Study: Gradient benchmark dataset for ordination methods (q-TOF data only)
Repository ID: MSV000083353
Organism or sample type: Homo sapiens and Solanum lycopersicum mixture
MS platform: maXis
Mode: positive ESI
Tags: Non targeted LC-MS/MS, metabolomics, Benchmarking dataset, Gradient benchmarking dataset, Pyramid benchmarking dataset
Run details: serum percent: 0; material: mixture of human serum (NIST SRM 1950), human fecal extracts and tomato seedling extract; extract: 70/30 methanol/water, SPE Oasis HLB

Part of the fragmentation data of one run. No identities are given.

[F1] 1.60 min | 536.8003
top (above 50% of base peak): [527.7667]
high (15-50%): [112.0755, 414.3352, 528.2676, 528.7648]
mid (4-15%): [115.0395, 124.1121, 127.0382, 161.1313, 415.3375, 479.1301, 526.7582, 529.2661]
low (below 4%): [84.0803, 97.0262, 113.0785, 121.1022, 131.0860, 145.0503, 149.0933, 157.1017, 253.1981, 329.0845, 456.2095, 457.2096, 457.7059, 527.2604, 528.1908]

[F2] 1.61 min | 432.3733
top (above 50% of base peak): [414.3378]
high (15-50%): [112.0751, 415.3419]
mid (4-15%): [161.1323, 255.2125, 273.2239]
low (below 4%): [84.0779, 113.0798, 119.0861, 124.1156, 140.1031, 142.1204, 145.1030, 147.1159, 153.9637, 177.0199, 211.0737, 253.1950, 256.2136, 257.2241, 271.2063, 274.2275, 341.2531, 385.3171, 412.3189, 413.3250, 416.3369]

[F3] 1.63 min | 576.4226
top (above 50% of base peak): [112.0738, 255.2133, 414.3408]
high (15-50%): [84.0821, 112.0596, 161.1342, 173.1431, 176.9891, 195.0948, 234.9964, 252.0526, 271.2066, 275.0023, 277.0040, 288.9972, 339.2182, 574.3774]

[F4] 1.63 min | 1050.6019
top (above 50% of base peak): [1032.5386, 1033.5356]
high (15-50%): [1034.5378]
mid (4-15%): [253.1985, 577.3790, 1030.5203, 1035.5270]
low (below 4%): [97.0296, 112.0811, 125.1163, 127.0344, 163.0601, 285.2581, 295.0952, 296.1180, 394.3069, 412.3327, 576.3533, 576.3959, 1031.5162, 1048.5552]

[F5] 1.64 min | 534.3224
top (above 50% of base peak): [527.7640]
high (15-50%): [112.0754, 414.3384, 528.2658]
mid (4-15%): [83.0449, 85.0277, 115.0402, 124.1137, 127.0363, 140.1064, 145.0524, 159.1166, 161.1320, 163.1150, 241.0705, 253.1930, 255.2125, 329.0913, 415.3337, 479.1311, 526.7496, 528.7833]
low (below 4%): [109.1004, 121.1009, 149.0957, 157.1008, 447.2429, 456.1900]

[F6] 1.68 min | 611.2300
top (above 50% of base peak): [303.0880]
high (15-50%): [303.0563]
mid (4-15%): [145.0565, 153.0167, 171.0292, 177.0563, 179.0399, 195.0267, 217.0572, 219.0224, 281.0645, 304.0921, 305.0961, 345.0911, 558.0252]

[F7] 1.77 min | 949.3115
top (above 50% of base peak): [207.0666, 303.0514]
high (15-50%): [507.0922, 603.1099, 621.1270, 639.1378]
mid (4-15%): [97.0296, 167.0311, 175.0376, 205.0902, 208.0780, 275.0914, 304.0597, 304.0905, 321.1010, 345.0560, 423.0724, 465.1117, 479.0978, 480.0898, 508.0998, 519.0916, 604.1169, 622.0322, 623.1283, 640.0679, 640.1486]
low (below 4%): [457.2127]

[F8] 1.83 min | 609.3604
top (above 50% of base peak): [222.1150]
high (15-50%): [293.1871, 592.3791]
mid (4-15%): [87.0537, 147.0469, 153.0405, 177.0550, 184.1237, 187.1290, 207.1480, 215.1787, 223.1162, 251.1090, 255.2121, 294.1934, 303.0481, 319.0499, 339.2214, 371.1938, 427.2431, 427.2746, 428.2686, 435.2682, 526.6875, 545.3489, 585.2045, 592.2981, 593.3845]

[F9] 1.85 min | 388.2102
top (above 50% of base peak): [191.0722]
high (15-50%): [133.0651, 137.0704, 353.1500]
mid (4-15%): [91.0517, 107.0502, 112.0857, 118.9973, 133.9668, 172.0448, 173.0581, 179.0723, 190.9805, 191.0350, 192.0795, 203.0642, 208.0987, 209.9099, 216.0645, 221.0867, 221.1084, 233.1001, 283.1043, 286.0985, 307.9859, 370.1738, 371.1633, 383.1458]

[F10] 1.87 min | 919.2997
top (above 50% of base peak): [177.0548, 303.0507]
high (15-50%): [291.0873, 304.0534]
mid (4-15%): [167.0338, 178.0574, 245.0823]
low (below 4%): [97.0286, 145.0312, 149.0238, 168.0412, 179.0617, 189.0946, 195.0658, 215.0712, 217.0837, 227.0740, 246.0841, 273.0749, 292.0951, 293.0921, 305.0583, 309.0968, 325.0904, 465.1095, 622.0195]

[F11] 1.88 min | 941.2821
top (above 50% of base peak): [639.1868]
high (15-50%): [177.0541, 303.0485, 331.0999, 640.1879]
mid (4-15%): [84.0828, 129.1004, 622.0307, 633.1536, 639.1216, 641.1755]

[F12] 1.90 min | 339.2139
top (above 50% of base peak): [136.0755, 164.0706]
high (15-50%): [165.0718]
mid (4-15%): [96.0817, 123.0446, 137.0779, 200.0968, 243.0681, 290.9495, 321.0869]

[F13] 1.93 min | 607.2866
top (above 50% of base peak): [97.0301, 127.0374, 139.0395, 147.0462, 197.0882, 213.0697, 245.0473, 339.2212, 340.2195, 403.1636, 417.1817, 604.2565]
high (15-50%): [202.0854, 222.1170, 287.9666]

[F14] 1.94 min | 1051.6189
top (above 50% of base peak): [127.0411, 140.1043, 149.0424, 414.3312, 1032.5425, 1033.5250, 1033.5756, 1034.5530]

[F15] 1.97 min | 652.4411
top (above 50% of base peak): [592.3849]
high (15-50%): [255.2115, 435.2726, 545.3502, 574.3704, 593.3887]
mid (4-15%): [135.0782, 147.0816, 161.1283, 163.0585, 164.1073, 165.0941, 256.2141, 273.2211, 436.2787, 546.3579, 575.3792, 594.3824, 634.3995, 635.4009]
low (below 4%): [109.1008, 179.1099, 196.1342, 198.1127, 199.1487, 547.3575, 563.3594, 576.3759]

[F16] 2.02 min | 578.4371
top (above 50% of base peak): [255.2114, 560.3945]
high (15-50%): [161.1329, 256.2145, 435.2748, 561.3967]
mid (4-15%): [114.0910, 124.1120, 126.1249, 133.1013, 145.0994, 147.1159, 159.1169, 162.1362, 173.1304, 273.2223, 436.2794, 576.3904]
low (below 4%): [107.0874, 109.1009, 131.0866, 215.1782, 253.1961, 274.2264, 381.3137, 398.3432, 416.3543, 562.3933]

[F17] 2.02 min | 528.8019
top (above 50% of base peak): [161.1344, 255.2117, 416.3493, 457.2064, 519.7668]
high (15-50%): [124.1107, 127.0375, 145.0499, 159.1173, 273.2209, 329.0858, 417.3550, 457.7092, 479.1367, 520.2670, 520.7701]
mid (4-15%): [95.0860, 107.0846, 114.0890, 115.0380, 121.1019, 147.1185, 151.1144, 162.1369, 173.1287, 398.3304, 458.2067, 521.2614]

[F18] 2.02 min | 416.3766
top (above 50% of base peak): [161.1329, 255.2122, 273.2234, 398.3431]
high (15-50%): [114.0901, 159.1170, 274.2253, 399.3486]
mid (4-15%): [119.0866, 126.1272, 145.0999, 146.1189, 147.0455, 147.1169, 148.1314, 149.1316, 162.1308, 163.1073, 164.1247, 199.1499, 213.1639, 227.1774, 249.0505, 256.2155, 273.1766, 275.2342, 398.2752, 414.3401]

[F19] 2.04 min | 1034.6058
top (above 50% of base peak): [145.0508, 163.0598, 273.2226, 416.3551, 1032.5516]
high (15-50%): [227.1104, 274.2240, 305.1913, 325.1129, 398.3474, 413.2738, 578.4088, 622.0483, 1016.5247]

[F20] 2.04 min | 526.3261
top (above 50% of base peak): [255.2148, 416.3560]
high (15-50%): [114.0928, 121.1007, 126.1267, 127.0381, 145.0481, 147.1185, 161.1323, 256.2148, 273.2232, 457.2040, 479.1395]
mid (4-15%): [105.0725, 107.0830, 115.0381, 117.0661, 128.0425, 135.1151, 149.1327, 151.1102, 159.1186, 163.0630, 241.0670, 334.1055, 398.3447, 417.3560, 520.2610]

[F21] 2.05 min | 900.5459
top (above 50% of base peak): [145.0501, 255.2098, 396.3219, 414.3418]
high (15-50%): [124.1198, 147.1177, 163.0629, 182.0490, 215.1321, 303.0436, 304.0522, 327.1206, 415.3394, 576.3765, 622.0170, 644.0245, 698.1772]

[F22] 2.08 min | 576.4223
top (above 50% of base peak): [255.2112]
high (15-50%): [147.1147, 161.1335, 256.2157, 396.3254, 435.2726]
mid (4-15%): [107.0855, 135.1154, 142.1211, 145.1008, 159.1187, 173.1320, 199.1507, 215.1804, 273.2212, 397.3295, 414.3381, 415.3433, 436.2747, 573.3657]
low (below 4%): [86.0916, 105.0722, 109.1006, 121.1033, 127.0387, 175.1397, 213.1650, 560.3922]

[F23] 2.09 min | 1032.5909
top (above 50% of base peak): [255.2124, 396.3304, 414.3378, 1029.5020]
high (15-50%): [145.0508, 147.0435, 256.2179, 273.2216, 397.3360, 415.3371, 622.0261, 1028.5106, 1030.5070]
mid (4-15%): [127.0426, 142.1226, 163.0577, 173.1339, 295.0974, 397.0334, 435.2707, 436.2667, 438.1184, 444.0418, 576.3978, 890.5875]

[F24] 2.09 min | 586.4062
top (above 50% of base peak): [136.1123, 568.3647]
high (15-50%): [134.0951, 253.1960, 558.0076, 569.3723]
mid (4-15%): [110.0625, 121.0953, 135.0981, 137.1124, 147.0456, 173.1310, 217.1056, 254.1976, 271.2050, 388.2924, 389.3095, 406.3094, 433.2600, 455.9909, 475.9920, 521.6962, 527.7672, 559.0207, 568.2386, 570.3720, 571.3558, 577.3660]

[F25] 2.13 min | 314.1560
top (above 50% of base peak): [121.0640, 145.0275, 177.0551]
high (15-50%): [117.0339]
mid (4-15%): [90.9034, 93.0671, 103.0539, 105.0338, 122.0677, 123.0433, 128.0726, 131.0475, 138.0098, 146.0255, 147.0318, 149.0599, 162.0380, 166.0842, 178.0583, 205.0515]

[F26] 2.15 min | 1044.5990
top (above 50% of base peak): [140.1072, 1026.5100, 1030.5055]
high (15-50%): [127.0426, 136.1140, 161.0587, 163.0620, 175.1322, 189.1049, 207.0642, 255.2120, 273.2100, 295.1015, 394.3089, 423.1128, 428.1880, 431.1411, 440.0962, 525.2145, 603.0802, 921.2959, 1027.5411]

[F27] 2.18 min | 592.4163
top (above 50% of base peak): [140.1051, 255.2125]
high (15-50%): [161.1313, 256.2114, 273.2180, 435.2776, 574.3775]
mid (4-15%): [105.0679, 121.1000, 131.0890, 133.0995, 141.1106, 145.0374, 147.1169, 173.1291, 199.1523, 253.1840, 257.2211, 276.1166, 335.1619, 412.3183, 417.3561, 436.2793, 437.2795, 439.1927, 546.3709, 575.3693, 576.3801]

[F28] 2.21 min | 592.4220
top (above 50% of base peak): [140.1060, 255.2094]
high (15-50%): [161.1326, 256.2119, 306.1117, 435.2745, 574.3759, 576.3890]
mid (4-15%): [133.0999, 141.1097, 145.1003, 147.1185, 164.1066, 199.1534, 253.1981, 255.1467, 269.0868, 273.2262, 307.1133, 307.1581, 436.2782, 440.1867, 546.3806, 572.3515, 575.3683, 578.3994, 589.2525]
low (below 4%): [105.0724]

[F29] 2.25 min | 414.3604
top (above 50% of base peak): [253.1968, 271.2053, 396.3223]
high (15-50%): [114.0923, 145.0978, 157.0994, 175.1077, 397.3291]
mid (4-15%): [109.0967, 117.0687, 121.1023, 124.1134, 126.1247, 143.0853, 159.1176, 161.0140, 161.1297, 173.1349, 211.1503, 213.1650, 225.1637, 226.1700, 254.1995, 255.1949, 272.2059, 294.1345, 398.3336, 412.3157]

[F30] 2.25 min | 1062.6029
top (above 50% of base peak): [396.3279, 414.3371, 576.3865, 608.1783]
high (15-50%): [114.0908, 145.0454, 163.0439, 163.0623, 210.1007, 255.2133, 289.0883, 325.1113, 331.0887, 414.2883, 428.0930, 496.6837, 679.2276, 703.3675, 900.5056, 1028.4991, 1041.3737]

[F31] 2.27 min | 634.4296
top (above 50% of base peak): [253.1949, 574.3714]
high (15-50%): [149.0955, 271.2057, 545.3449, 575.3745]
mid (4-15%): [131.0851, 147.1162, 157.1010, 163.1110, 254.1988, 433.2564, 546.3482, 556.3608, 576.3774, 616.3811, 617.3826]
low (below 4%): [121.1004, 140.1065, 145.0502, 145.1004, 159.1163, 166.1226, 255.2063, 272.2090, 377.2848, 434.2599, 557.3627]

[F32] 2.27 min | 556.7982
top (above 50% of base peak): [526.7537, 527.2540]
high (15-50%): [149.0962, 157.1008, 253.1950, 456.1965, 456.6986, 518.2477, 527.7623]
mid (4-15%): [109.1008, 115.0367, 121.1009, 127.0377, 131.0849, 133.0988, 145.0505, 147.1163, 150.1007, 159.1179, 163.1118, 271.2077, 412.3179, 472.3477, 479.1345, 512.2368, 517.7518, 518.7415, 528.2615]

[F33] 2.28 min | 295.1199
top (above 50% of base peak): [97.0276, 115.0383]
high (15-50%): [85.0287, 109.0264, 127.0380]
mid (4-15%): [85.0083, 98.0331, 99.0354, 103.0385, 116.0419, 133.0474, 145.0520, 194.0416, 205.0481]
low (below 4%): [96.9984, 199.0607]

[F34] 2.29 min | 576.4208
top (above 50% of base peak): [253.1945, 558.3762]
high (15-50%): [157.1005, 254.1981, 271.2051, 559.3783]
mid (4-15%): [109.1009, 114.0902, 121.1002, 124.1110, 126.1267, 131.0844, 133.1002, 143.0857, 145.0489, 145.1012, 147.1163, 158.1043, 159.1160, 171.1164, 197.1320, 211.1471, 272.2083, 396.3262, 433.2570, 560.3839]
low (below 4%): [107.0843]

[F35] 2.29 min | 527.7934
top (above 50% of base peak): [518.7568, 519.2561]
high (15-50%): [145.0488, 157.1004, 253.1949, 414.3353, 456.1965, 456.6986, 461.7420, 479.1347, 519.7582]
mid (4-15%): [114.0897, 115.0377, 124.1111, 126.1268, 127.0380, 133.0999, 145.1004, 147.1164, 159.1157, 254.1984, 329.0835, 396.3218, 415.3378, 446.7363, 457.2005, 462.2432, 520.2567]

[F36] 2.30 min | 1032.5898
top (above 50% of base peak): [396.3248, 414.3351]
high (15-50%): [145.0486, 163.0592, 253.1945, 397.3278, 415.3382, 576.3866]
mid (4-15%): [115.0377, 127.0383, 133.0494, 271.2044, 295.1023, 325.1129, 378.3137, 577.3910, 870.4760, 900.4901, 1014.5206]

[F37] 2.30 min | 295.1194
top (above 50% of base peak): [85.0277, 97.0277, 115.0388]
high (15-50%): [145.0500]
mid (4-15%): [81.0322, 86.0316, 98.0317, 98.9786, 99.0392, 108.0809, 109.0305, 127.0387, 133.0482, 147.0434, 168.1035, 177.0547, 235.1165]
low (below 4%): [93.0689, 128.0427, 138.0602, 146.0049, 147.1134, 161.0659, 212.9583]

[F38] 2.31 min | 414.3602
top (above 50% of base peak): [253.1946, 271.2047, 396.3246]
high (15-50%): [145.1000, 147.1165, 157.1009, 159.1157, 161.1319, 175.1113, 254.1979, 255.2115, 273.2210, 397.3288, 398.3389]
mid (4-15%): [107.0838, 109.0993, 114.0893, 121.1006, 124.1102, 126.1264, 133.1015, 143.0849, 171.1157, 173.1318, 183.1161, 197.1305, 211.1478, 272.2081]

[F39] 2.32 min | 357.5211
top (above 50% of base peak): [219.0189, 237.0265, 279.0388]
high (15-50%): [119.0849, 146.9977, 147.1153, 159.1136, 170.9953, 177.0057, 189.0077, 201.0050, 253.1925, 261.0285, 271.2095]
mid (4-15%): [110.9734, 116.9898, 133.1003, 157.1009, 161.1335, 171.1169, 173.1347, 185.1338, 207.0196, 215.1794, 225.0094, 239.0267, 297.0257, 315.0312]

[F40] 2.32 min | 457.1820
top (above 50% of base peak): [97.0282, 115.0384, 127.0382, 145.0480]
high (15-50%): [85.0265, 109.0274, 133.0484, 229.0490]
mid (4-15%): [99.0443, 103.0370, 128.0433, 146.0527, 163.0588, 185.0590, 193.0484, 223.0601, 230.0503, 241.0710, 259.0825, 277.0039, 295.1025]
low (below 4%): [116.0411, 199.0652, 216.9819, 217.0703, 257.0456, 377.0942, 414.3347]

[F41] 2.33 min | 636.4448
top (above 50% of base peak): [576.3859]
high (15-50%): [255.2099, 435.2719, 547.3602, 577.3896]
mid (4-15%): [149.0952, 161.1316, 163.1108, 256.2132, 273.2207, 436.2757, 548.3640, 558.3757, 578.3928, 618.3962]
low (below 4%): [121.1001, 131.0843, 140.1063, 145.1002, 147.1161, 159.1163, 162.1299, 166.1225, 173.1317, 180.1371, 519.3287, 559.3727, 619.3989]

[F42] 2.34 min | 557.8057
top (above 50% of base peak): [457.2040, 527.7612, 528.2632]
high (15-50%): [457.7065, 528.7651]
mid (4-15%): [131.0845, 145.0490, 149.0954, 161.1314, 163.1112, 255.2103, 414.3343, 458.2072, 513.2497, 518.7569, 519.2534, 519.7516, 529.2661, 548.7678]
low (below 4%): [140.1056, 147.1161, 273.2194, 458.7098, 461.7407, 474.3546, 479.1352, 513.7493, 549.2687]

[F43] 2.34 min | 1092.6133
top (above 50% of base peak): [1032.5283, 1033.5327]
high (15-50%): [1034.5359]
mid (4-15%): [145.0490, 149.0952, 163.0595, 255.2100, 273.2203]
low (below 4%): [115.0376, 127.0376, 133.0479, 163.1111, 166.1224, 180.1384, 259.0817, 295.1027, 325.1117, 367.2966, 385.3077, 414.3351, 435.2744, 576.3856, 636.4072, 1003.5018, 1004.5030, 1035.5389, 1074.5394, 1075.5457]

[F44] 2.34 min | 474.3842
top (above 50% of base peak): [273.2204, 414.3349]
high (15-50%): [149.0952, 161.1315, 255.2103, 274.2241, 385.3084, 396.3242, 415.3380]
mid (4-15%): [121.0987, 131.0845, 140.1058, 147.1171, 162.1314, 163.1101, 256.2128, 386.3112, 397.3190, 456.3471]
low (below 4%): [107.0846, 145.1004, 150.0991, 159.1185, 173.1313, 180.1359, 275.2271, 357.2796, 457.3506]

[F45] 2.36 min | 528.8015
top (above 50% of base peak): [416.3501, 457.2041, 519.7640, 520.2635]
high (15-50%): [145.0483, 161.1311, 255.2097, 417.3538, 457.7054, 520.7651]
mid (4-15%): [97.0280, 115.0377, 124.1105, 126.1268, 127.0379, 147.1161, 256.2135, 273.2201, 329.0835, 358.1712, 398.3404, 447.7435, 453.7436, 458.2105, 462.7484, 463.2508, 479.1350, 521.2644]

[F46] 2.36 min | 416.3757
top (above 50% of base peak): [161.1317, 255.2098, 273.2202, 398.3398]
high (15-50%): [147.1159, 256.2137, 274.2235, 399.3427]
mid (4-15%): [107.0842, 114.0907, 124.1108, 126.1267, 133.1000, 135.1158, 145.1002, 159.1164, 162.1352, 163.1114, 173.1319, 199.1476]
low (below 4%): [105.0686, 121.0999, 149.1311, 151.1108, 187.1469, 213.1628, 215.1784, 400.3450]

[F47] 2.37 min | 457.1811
top (above 50% of base peak): [97.0274, 115.0382, 127.0374, 145.0484]
high (15-50%): [85.0273, 109.0272, 133.0478, 163.0593]
mid (4-15%): [99.0423, 107.0468, 116.0431, 128.0418, 146.0520, 193.0490, 199.0729, 223.0592, 241.0692, 259.0833, 295.1033]
low (below 4%): [86.0298, 91.0377, 98.0292, 103.0372, 169.0495, 200.0770, 211.0596, 217.0712, 229.0664]

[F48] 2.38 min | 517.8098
top (above 50% of base peak): [416.3498]
high (15-50%): [255.2101, 417.3531]
mid (4-15%): [85.0280, 97.0277, 115.0376, 127.0381, 145.0485, 161.1315, 163.0591, 273.2205, 418.3566]
low (below 4%): [109.0266, 114.0906, 124.1104, 126.1260, 133.0483, 145.0999, 147.1157, 159.1151, 162.1355, 173.1304, 241.0694, 256.2121, 295.1001, 398.3394, 399.3396, 435.2713]

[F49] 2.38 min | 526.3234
top (above 50% of base peak): [416.3501, 457.2043, 519.7642, 520.2634]
high (15-50%): [145.0489, 161.1316, 255.2101, 417.3533, 457.7063, 462.7482, 520.7645]
mid (4-15%): [97.0276, 114.0902, 115.0376, 124.1100, 126.1264, 127.0374, 147.1156, 256.2148, 273.2210, 329.0822, 358.1697, 398.3391, 447.7443, 453.7427, 458.2074, 463.2503, 479.1338]

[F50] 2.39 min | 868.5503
top (above 50% of base peak): [866.4824]

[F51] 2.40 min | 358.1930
top (above 50% of base peak): [161.1318, 219.0171, 237.0268]
high (15-50%): [97.0283, 98.9753, 147.1136, 158.9963, 173.1319, 177.0052, 189.0074, 201.0065, 255.2096, 261.0280, 273.2238, 279.0380]
mid (4-15%): [105.0698, 110.9753, 126.1260, 135.1163, 142.9991, 145.0992, 146.9949, 159.1183, 162.1324, 213.0063, 243.0181, 255.0373, 345.0524]
